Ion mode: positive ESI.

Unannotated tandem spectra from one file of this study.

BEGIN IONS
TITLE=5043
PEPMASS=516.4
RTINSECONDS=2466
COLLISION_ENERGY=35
288.2 493
472.0 374
473.1 276
498.2 999
499.4 380
501.0 339
504.0 434
504.8 431
507.1 791
507.9 295
END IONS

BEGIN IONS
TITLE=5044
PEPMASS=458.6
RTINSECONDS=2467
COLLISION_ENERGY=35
400.2 586
413.9 413
414.9 443
440.1 695
441.1 596
444.1 594
448.3 537
449.2 999
450.0 548
458.8 606
END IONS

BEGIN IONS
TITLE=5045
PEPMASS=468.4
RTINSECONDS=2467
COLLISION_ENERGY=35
410.1 227
423.8 537
425.1 402
449.8 482
451.3 230
454.9 397
458.0 341
459.1 999
460.0 376
468.6 312
END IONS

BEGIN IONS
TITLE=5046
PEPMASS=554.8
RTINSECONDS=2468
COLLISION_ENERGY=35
413.6 391
477.2 324
490.8 164
528.6 181
534.7 381
536.9 184
539.6 174
542.6 241
545.3 999
546.2 437
END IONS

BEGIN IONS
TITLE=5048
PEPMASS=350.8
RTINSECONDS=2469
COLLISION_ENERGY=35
185.1 502
213.1 999
260.3 742
324.5 109
331.5 102
333.3 122
338.7 66
340.8 64
341.8 82
350.9 70
END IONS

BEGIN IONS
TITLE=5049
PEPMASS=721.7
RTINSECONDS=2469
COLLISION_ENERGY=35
527.3 138
592.8 124
703.4 999
712.4 683
713.0 32
END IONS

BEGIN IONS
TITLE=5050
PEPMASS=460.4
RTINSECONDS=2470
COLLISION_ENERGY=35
174.9 134
345.2 999
416.0 130
416.9 89
418.3 94
442.2 166
443.4 264
450.7 159
451.6 146
452.6 79
END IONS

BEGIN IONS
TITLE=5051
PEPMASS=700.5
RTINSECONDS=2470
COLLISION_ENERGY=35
260.2 247
328.2 197
375.4 241
441.2 999
455.3 177
488.3 162
509.4 147
526.5 329
554.4 349
682.5 185
END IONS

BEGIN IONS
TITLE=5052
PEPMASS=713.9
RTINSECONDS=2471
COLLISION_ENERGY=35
588.6 46
632.2 43
641.0 107
641.7 56
650.0 48
672.4 48
695.8 371
696.5 232
701.5 41
705.1 999
END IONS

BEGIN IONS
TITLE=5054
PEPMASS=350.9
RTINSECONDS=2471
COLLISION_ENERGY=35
184.9 406
212.9 832
260.1 999
281.1 51
306.9 42
307.8 36
333.0 47
334.3 39
340.7 35
350.8 38
END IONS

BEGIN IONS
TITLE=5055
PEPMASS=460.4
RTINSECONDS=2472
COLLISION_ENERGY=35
175.1 203
345.2 999
355.2 111
415.9 137
416.9 78
442.7 206
443.4 164
445.3 78
450.8 176
451.5 155
END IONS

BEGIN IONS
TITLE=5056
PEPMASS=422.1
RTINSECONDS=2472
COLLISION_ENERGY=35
378.2 352
379.0 708
380.7 355
383.4 277
395.7 515
396.8 459
404.2 443
412.6 999
413.6 322
422.4 671
END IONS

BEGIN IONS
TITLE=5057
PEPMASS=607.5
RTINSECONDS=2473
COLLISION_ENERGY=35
533.6 402
550.4 676
562.9 573
566.1 417
581.8 390
589.2 960
595.0 999
596.9 439
597.9 722
599.0 602
END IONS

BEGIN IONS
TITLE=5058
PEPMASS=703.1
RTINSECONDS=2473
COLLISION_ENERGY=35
442.1 364
443.3 412
473.4 258
575.4 474
588.5 249
684.5 543
685.4 352
687.7 240
693.4 999
694.0 329
END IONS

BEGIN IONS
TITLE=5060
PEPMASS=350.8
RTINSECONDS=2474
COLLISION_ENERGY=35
185.0 510
213.1 832
260.2 999
290.2 209
305.9 226
307.0 239
332.1 301
333.2 258
341.3 229
351.1 348
END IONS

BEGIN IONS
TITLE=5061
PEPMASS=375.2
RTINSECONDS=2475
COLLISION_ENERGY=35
247.9 511
330.8 999
331.9 849
348.2 435
349.0 480
350.0 414
351.8 359
356.9 771
366.0 983
366.8 370
END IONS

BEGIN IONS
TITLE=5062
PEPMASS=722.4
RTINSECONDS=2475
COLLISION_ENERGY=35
527.5 76
593.0 100
703.7 834
704.6 52
712.6 999
END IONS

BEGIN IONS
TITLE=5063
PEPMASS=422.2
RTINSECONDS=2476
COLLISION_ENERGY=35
331.8 999
332.7 498
349.9 291
377.8 429
394.9 198
403.5 239
404.4 213
411.4 197
413.1 228
421.9 298
END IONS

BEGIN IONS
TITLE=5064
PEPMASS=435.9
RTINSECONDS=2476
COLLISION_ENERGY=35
199.0 62
346.0 208
363.0 70
363.9 79
378.3 65
391.9 85
407.6 61
418.0 144
426.7 999
427.5 190
END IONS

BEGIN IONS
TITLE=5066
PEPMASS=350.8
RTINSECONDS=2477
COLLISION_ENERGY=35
185.1 640
213.0 851
223.6 149
241.9 172
260.2 999
306.6 178
307.8 192
332.4 154
340.8 269
350.7 221
END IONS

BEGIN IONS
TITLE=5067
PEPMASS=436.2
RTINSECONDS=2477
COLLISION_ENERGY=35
199.0 63
300.2 43
331.9 62
346.0 110
359.4 39
363.3 57
376.8 44
418.1 99
427.0 999
435.8 59
END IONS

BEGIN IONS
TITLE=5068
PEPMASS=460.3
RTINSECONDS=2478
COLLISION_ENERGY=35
175.0 131
310.4 76
345.2 999
355.2 87
442.1 157
443.3 354
448.1 77
450.9 234
451.8 124
460.0 118
END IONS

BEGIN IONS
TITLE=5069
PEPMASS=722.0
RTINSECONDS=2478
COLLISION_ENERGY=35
505.6 32
527.4 109
592.9 95
593.5 31
703.7 999
712.4 615
713.0 77
END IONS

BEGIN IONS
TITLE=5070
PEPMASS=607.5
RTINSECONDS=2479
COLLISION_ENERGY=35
477.0 498
518.7 461
546.4 524
548.1 411
563.5 427
589.4 600
590.3 551
596.4 410
597.9 999
599.0 714
END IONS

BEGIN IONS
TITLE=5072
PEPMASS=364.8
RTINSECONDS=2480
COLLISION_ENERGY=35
212.9 463
271.3 364
304.0 405
305.1 393
319.9 482
320.8 554
322.2 719
346.1 441
347.0 739
355.5 999
END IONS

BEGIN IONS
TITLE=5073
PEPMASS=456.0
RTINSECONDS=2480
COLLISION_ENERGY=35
199.1 245
391.6 148
399.9 143
411.6 224
437.3 363
438.1 328
439.5 157
441.1 164
446.6 999
455.8 307
END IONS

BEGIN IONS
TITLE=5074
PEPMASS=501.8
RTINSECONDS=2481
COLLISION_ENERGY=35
458.0 360
483.5 397
484.2 231
485.0 313
486.1 325
487.4 206
489.9 572
491.7 999
492.9 299
501.8 247
END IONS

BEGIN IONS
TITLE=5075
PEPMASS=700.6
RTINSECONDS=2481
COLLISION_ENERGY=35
260.2 251
328.1 234
375.3 223
441.2 999
455.3 127
488.5 252
509.4 122
526.3 324
554.3 343
682.4 239
END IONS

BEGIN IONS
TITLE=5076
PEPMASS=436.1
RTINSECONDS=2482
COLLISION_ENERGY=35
199.1 92
331.8 111
345.8 229
363.7 149
392.0 101
392.9 118
418.0 257
421.1 106
426.7 999
427.5 443
END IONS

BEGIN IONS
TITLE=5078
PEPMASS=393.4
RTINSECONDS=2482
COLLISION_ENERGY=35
185.0 497
212.9 999
287.2 172
302.9 867
320.6 439
351.7 110
375.1 161
381.1 118
384.1 209
385.1 110
END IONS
